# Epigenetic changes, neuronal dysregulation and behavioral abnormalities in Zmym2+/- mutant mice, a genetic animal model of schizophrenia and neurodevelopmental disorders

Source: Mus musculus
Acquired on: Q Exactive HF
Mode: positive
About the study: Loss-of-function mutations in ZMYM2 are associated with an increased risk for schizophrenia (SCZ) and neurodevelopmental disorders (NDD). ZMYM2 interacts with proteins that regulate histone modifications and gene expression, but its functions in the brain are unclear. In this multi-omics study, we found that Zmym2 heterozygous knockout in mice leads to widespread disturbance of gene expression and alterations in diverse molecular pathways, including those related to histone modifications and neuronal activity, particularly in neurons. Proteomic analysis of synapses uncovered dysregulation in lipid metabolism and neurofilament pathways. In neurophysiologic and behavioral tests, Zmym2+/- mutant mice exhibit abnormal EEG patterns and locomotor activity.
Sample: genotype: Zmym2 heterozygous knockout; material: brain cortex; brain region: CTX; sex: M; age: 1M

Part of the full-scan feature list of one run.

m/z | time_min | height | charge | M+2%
124.087 | 4.88 | 2.7e6 | - | -
138.043 | 4.89 | 3.0e5 | - | -
100.076 | 4.91 | 1.8e6 | - | -
625.519 | 4.91 | 1.4e6 | 1 | -
137.075 | 4.92 | 4.7e5 | - | -
137.043 | 4.92 | 2.1e6 | - | -
623.503 | 4.92 | 2.9e5 | 1 | -
137.076 | 4.93 | 5.1e5 | - | -
314.217 | 4.93 | 3.7e5 | - | -
616.176 | 4.94 | 9.4e5 | 1 | 12
124.087 | 4.94 | 2.3e6 | - | -
119.035 | 4.94 | 2.8e5 | - | -
599.504 | 4.95 | 1.8e6 | 1 | 10
182.104 | 4.95 | 1.0e6 | - | -
123.092 | 4.96 | 5.7e5 | - | -
274.081 | 4.96 | 5.6e5 | - | -
100.076 | 4.96 | 2.3e6 | - | -
79.021 | 4.96 | 6.9e5 | - | -
372.259 | 4.96 | 2.6e5 | - | -
119.036 | 4.97 | 3.5e5 | - | -
137.502 | 4.97 | 2.5e5 | - | -
269.079 | 4.98 | 6.2e5 | - | -
295.066 | 4.98 | 5.2e5 | - | -
159.028 | 4.98 | 2.0e6 | - | -
110.035 | 4.98 | 3.8e5 | - | -
269.077 | 4.98 | 3.4e5 | - | -
158.027 | 4.99 | 9.2e5 | - | -
141.000 | 4.99 | 4.9e5 | - | -
175.002 | 4.99 | 9.3e5 | - | -
752.214 | 4.99 | 2.8e5 | - | -
136.592 | 4.99 | 2.7e5 | - | -
427.108 | 5.00 | 7.1e5 | 1 | -
269.095 | 5.00 | 5.5e5 | - | -
118.065 | 5.00 | 5.6e5 | - | -
269.100 | 5.00 | 2.8e5 | - | -
271.092 | 5.01 | 1.1e6 | - | -
269.096 | 5.01 | 6.8e5 | - | -
114.066 | 5.02 | 4.1e5 | - | -
216.085 | 5.03 | 7.8e5 | - | -
270.085 | 5.03 | 1.4e6 | - | -
401.130 | 5.04 | 6.8e5 | - | -
137.043 | 5.04 | 2.6e6 | - | -
140.107 | 5.05 | 5.3e5 | - | -
313.125 | 5.05 | 5.0e5 | - | -
114.092 | 5.05 | 3.1e5 | - | -
124.087 | 5.07 | 1.9e6 | - | -
268.104 | 5.07 | 6.8e5 | - | -
269.081 | 5.07 | 3.7e5 | - | -
291.070 | 5.07 | 2.0e6 | - | -
314.146 | 5.07 | 6.5e5 | 1 | -
136.062 | 5.08 | 4.2e5 | - | -
291.070 | 5.09 | 2.3e6 | - | -
79.021 | 5.09 | 2.7e5 | - | -
147.076 | 5.09 | 2.5e5 | - | -
153.066 | 5.09 | 8.2e5 | - | -
125.071 | 5.10 | 1.8e6 | - | -
114.092 | 5.10 | 3.0e5 | - | -
100.076 | 5.10 | 2.3e6 | - | -
138.043 | 5.10 | 1.5e6 | - | -
124.087 | 5.11 | 2.1e6 | - | -
136.062 | 5.11 | 2.5e6 | - | -
132.077 | 5.11 | 3.1e5 | - | -
118.086 | 5.11 | 2.5e5 | - | -
166.098 | 5.12 | 6.6e5 | - | -
196.170 | 5.13 | 1.0e6 | - | -
79.021 | 5.13 | 2.8e5 | - | -
100.076 | 5.13 | 2.2e6 | - | -
198.185 | 5.13 | 1.8e6 | - | -
216.085 | 5.13 | 7.0e5 | - | -
559.151 | 5.14 | 2.1e6 | 1 | 4
272.150 | 5.14 | 5.9e5 | - | -
118.065 | 5.14 | 4.6e5 | - | -
536.185 | 5.14 | 1.0e6 | 1 | -
153.066 | 5.14 | 3.0e6 | 1 | -
159.028 | 5.14 | 7.7e5 | - | -
125.071 | 5.16 | 2.2e6 | - | -
270.108 | 5.17 | 5.6e5 | - | -
213.114 | 5.17 | 3.1e5 | - | -
291.070 | 5.17 | 2.0e6 | - | -
269.101 | 5.17 | 1.6e6 | - | -
138.049 | 5.18 | 2.0e6 | - | -
575.125 | 5.18 | 3.4e5 | 1 | -
268.115 | 5.18 | 2.7e5 | - | -
198.185 | 5.19 | 1.7e6 | - | -
137.048 | 5.19 | 7.0e5 | - | -
100.076 | 5.20 | 2.0e6 | - | -
216.086 | 5.20 | 6.3e5 | - | -
118.065 | 5.20 | 4.9e5 | - | -
168.066 | 5.20 | 3.6e5 | - | -
198.185 | 5.21 | 1.8e6 | - | -
123.056 | 5.21 | 1.0e6 | - | -
186.222 | 5.22 | 4.2e5 | - | -
79.021 | 5.22 | 2.7e5 | - | -
159.028 | 5.22 | 1.4e6 | - | -
153.066 | 5.22 | 8.6e5 | - | -
166.098 | 5.22 | 6.4e5 | - | -
100.076 | 5.23 | 2.3e6 | - | -
118.065 | 5.23 | 4.7e5 | - | -
291.070 | 5.23 | 2.6e6 | - | -
288.253 | 5.23 | 5.5e5 | - | -
